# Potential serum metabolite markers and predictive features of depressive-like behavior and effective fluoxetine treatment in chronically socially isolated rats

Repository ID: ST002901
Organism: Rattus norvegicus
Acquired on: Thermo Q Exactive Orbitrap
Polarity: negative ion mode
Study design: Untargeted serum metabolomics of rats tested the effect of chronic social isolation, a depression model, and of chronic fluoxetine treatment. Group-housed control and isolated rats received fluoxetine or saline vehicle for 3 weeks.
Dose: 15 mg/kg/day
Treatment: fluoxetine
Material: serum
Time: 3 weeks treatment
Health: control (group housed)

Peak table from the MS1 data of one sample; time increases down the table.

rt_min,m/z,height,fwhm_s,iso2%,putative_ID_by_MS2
1.62,89.016,8.0e5,13,-,
1.62,89.003,7.4e5,16,-,
1.62,295.130,6.3e5,16,-,
1.67,115.041,6.0e6,10,-,
1.67,89.028,3.2e6,16,-,
1.73,204.067,2.5e6,16,-,
1.73,225.044,1.2e6,13,-,
1.73,160.063,7.3e5,10,-,
1.78,218.104,2.4e7,13,-,
1.78,129.021,3.2e6,13,-,
1.78,133.052,1.6e6,16,-,
1.78,329.070,7.8e5,13,-,
1.84,333.007,2.7e6,16,-,C15H9O7S-
1.84,61.988,1.3e6,13,-,
1.84,188.094,9.5e5,13,-,
1.89,321.044,3.9e6,13,4,
1.89,161.047,6.3e5,13,-,
1.95,89.025,2.6e8,23,-,
1.95,241.083,1.1e6,16,-,
2.00,231.033,7.3e5,13,-,
2.00,243.033,5.9e5,13,-,C10H11O5S-
2.06,117.021,1.2e8,13,1,
2.06,235.046,3.9e6,13,-,
2.06,91.029,8.3e5,23,-,
2.11,73.030,2.0e7,13,1,
2.16,89.025,1.0e8,10,-,
2.16,75.009,9.0e5,13,-,
2.16,250.072,5.6e5,13,-,
2.22,116.037,1.4e6,13,-,
2.22,216.982,8.4e5,13,-,
2.22,178.881,6.0e5,23,-,
2.27,211.029,1.2e7,13,4,
2.27,242.997,2.0e6,10,-,
2.32,89.025,8.8e7,20,-,
2.32,161.047,1.4e6,13,9,C6H9O5-
2.38,222.081,3.9e6,13,4,
2.43,181.052,3.7e6,13,-,
2.43,217.018,6.2e5,16,-,C8H9O5S-
2.43,251.060,5.7e5,13,-,
2.49,87.009,3.6e6,10,-,
2.49,188.003,1.4e6,13,-,
2.49,133.052,6.0e5,30,62,
2.55,160.062,1.7e6,13,-,
2.55,61.988,9.5e5,20,-,
2.60,89.025,7.5e7,13,-,
2.60,87.009,7.9e6,23,-,
2.60,233.013,8.6e5,26,4,C8H9O6S-
2.66,607.421,6.9e5,17,10,
2.66,273.073,6.4e5,10,-,
2.66,263.044,6.3e5,13,-,
2.71,256.065,3.0e6,17,4,
2.71,579.390,2.2e6,17,7,
2.71,115.005,1.6e6,17,-,
2.71,204.982,1.1e6,13,-,
2.71,142.052,5.8e5,17,-,
2.77,61.988,2.6e6,13,-,
2.77,165.024,9.2e5,20,5,
2.77,129.057,6.6e5,23,-,
2.82,337.054,1.4e6,13,-,
2.88,347.117,6.0e5,17,-,
2.93,128.037,2.3e7,16,1,
2.93,273.008,1.3e7,13,4,
2.93,242.997,4.0e6,13,4,C9H7O6S-
2.93,134.050,1.0e6,16,-,
2.93,182.047,1.0e6,16,-,
2.93,193.051,1.0e6,13,-,
2.93,514.012,9.3e5,16,-,
2.93,257.078,8.5e5,16,-,
2.93,464.301,5.9e5,13,-,
2.93,119.051,5.6e5,13,-,
2.99,239.998,3.5e6,13,4,C9H6NO5S-
2.99,61.988,1.1e6,10,-,
2.99,160.041,9.7e5,13,-,
2.99,268.997,9.1e5,13,-,
2.99,215.104,9.0e5,13,-,C9H16N2O4 [M-H]-
2.99,161.047,5.7e5,16,52,
3.04,160.045,1.3e6,16,-,
3.04,315.048,8.6e5,13,-,
3.20,245.013,3.0e6,45,-,
3.26,110.977,2.1e6,19,-,
3.42,126.906,1.8e7,13,-,
3.42,87.009,7.4e6,10,-,
3.42,242.997,1.6e6,19,-,
3.47,261.007,7.9e6,16,5,
3.47,297.098,6.5e6,16,-,
3.47,90.028,4.7e6,13,11,
3.47,103.005,2.4e6,22,-,
3.47,73.030,2.2e6,16,-,
3.47,171.042,1.9e6,10,8,
3.47,403.197,5.6e5,16,-,
3.52,89.025,1.5e8,19,1,
3.52,119.036,4.4e7,16,1,
3.52,87.009,4.4e7,13,1,
3.52,246.992,1.5e7,16,4,
3.52,128.037,1.3e7,16,-,
3.52,147.031,5.3e6,19,2,C5H7O5-
3.52,115.005,4.7e6,13,-,
3.52,167.036,3.5e6,13,-,
3.52,333.007,3.3e6,16,4,C15H9O7S-
3.52,129.057,3.1e6,13,-,
3.52,160.045,1.9e6,13,-,
3.52,253.035,1.2e6,16,-,
3.52,115.041,1.2e6,13,-,
3.52,161.046,1.1e6,16,9,
3.52,133.052,8.8e5,16,-,
3.52,323.059,8.4e5,16,-,
3.52,126.937,7.9e5,19,-,
3.52,71.014,7.9e5,13,-,
3.52,93.035,7.8e5,19,-,
3.52,325.093,7.6e5,13,-,
3.52,225.088,7.5e5,13,-,C10H13N2O4-
3.52,230.997,6.4e5,13,-,
3.52,145.052,6.3e5,13,-,
3.57,216.982,4.9e8,13,5,
3.57,189.041,8.7e7,13,1,
3.57,194.046,2.7e7,13,-,C6H12NO4S-
3.57,137.026,2.6e7,13,1,
3.57,242.013,2.2e7,13,4,
3.57,61.988,1.1e7,19,-,
3.57,275.023,7.1e6,13,5,Dihydro-ferulic acid sulfate; C10H12O7S [M-H]-
3.57,172.992,4.1e6,13,5,
3.57,138.029,2.3e6,13,2,
3.57,129.021,2.2e6,13,-,
3.57,174.018,1.7e6,13,-,
3.57,273.008,1.6e6,13,-,
3.57,150.057,1.0e6,13,-,
3.57,96.961,8.7e5,16,-,
3.57,162.057,8.3e5,13,-,
3.57,99.010,6.2e5,13,-,
3.57,100.005,6.2e5,13,-,
3.63,210.009,5.8e5,16,-,
3.74,89.025,5.0e7,13,-,
3.79,146.047,4.1e6,10,-,
3.85,89.025,4.9e7,19,-,
3.85,188.057,2.4e6,13,1,
3.90,61.988,1.2e7,13,-,
3.90,194.050,3.0e6,26,5,C6H12NO4S-
3.90,187.043,2.5e6,36,-,
3.90,217.053,1.0e6,36,-,
3.90,186.046,5.5e5,39,-,
3.95,247.063,7.4e5,23,-,
4.00,61.988,2.2e7,10,1,
4.00,88.041,7.8e5,13,-,
4.00,131.047,6.6e5,16,-,
4.06,89.025,4.2e7,13,-,
4.11,61.988,2.1e7,13,1,
4.11,175.026,5.1e6,49,1,
4.11,87.009,2.9e6,59,-,
4.17,61.988,4.4e6,16,-,
4.27,258.992,2.6e6,23,4,
4.27,498.289,2.3e6,23,4,
4.44,216.982,1.3e6,20,3,
4.50,89.025,3.9e7,43,-,
4.50,105.020,1.2e6,23,-,
4.50,327.072,1.1e6,17,-,
4.55,540.081,1.1e6,13,-,
4.66,211.992,5.8e5,23,-,
4.66,211.995,5.7e5,20,-,
4.72,212.003,9.2e7,23,5,
4.72,425.012,4.3e6,23,8,
4.72,672.075,3.3e6,23,16,
4.72,291.959,1.1e6,23,8,
4.72,655.048,7.5e5,20,13,
4.72,442.038,7.3e5,23,8,
4.77,231.992,1.6e6,20,5,
4.94,174.042,1.2e6,20,-,
5.05,254.982,1.5e7,23,4,C6H7O9S-
5.15,89.025,3.4e7,17,-,
5.15,87.009,1.9e6,33,-,
5.15,187.073,1.0e6,20,1,
5.15,245.078,9.3e5,17,2,
5.15,291.083,7.1e5,17,-,
5.21,281.054,9.8e5,17,31,
5.32,105.020,2.0e6,113,1,
5.43,89.025,3.8e7,13,-,
5.43,119.036,5.7e5,10,-,
5.49,243.062,6.5e6,17,1,
5.49,279.039,3.8e6,13,32,
5.49,289.068,2.9e6,17,2,
5.49,227.998,1.6e6,17,4,
5.49,306.058,1.6e6,13,1,
5.49,333.094,9.4e5,13,-,
5.49,467.061,6.6e5,17,-,
5.55,222.992,3.5e6,17,4,C6H7O7S-
5.60,424.103,5.8e5,17,-,
5.66,239.998,7.5e6,17,4,
5.66,180.034,6.0e6,17,4,C5H10NO4S-
5.66,514.284,1.1e6,13,-,
5.66,160.041,6.6e5,17,-,
5.71,326.124,2.0e6,20,2,
5.71,90.028,1.2e6,34,-,
5.77,512.268,2.2e6,13,-,C26H42NO7S-
5.83,473.145,7.2e5,10,-,
5.88,89.025,4.5e7,24,-,
5.88,87.009,2.1e6,57,-,
5.88,217.083,2.1e6,17,1,
5.88,147.031,1.1e6,93,-,C5H7O5-
5.88,145.078,6.9e5,13,-,
5.94,447.134,1.4e6,13,3,
5.94,234.008,9.0e5,13,-,
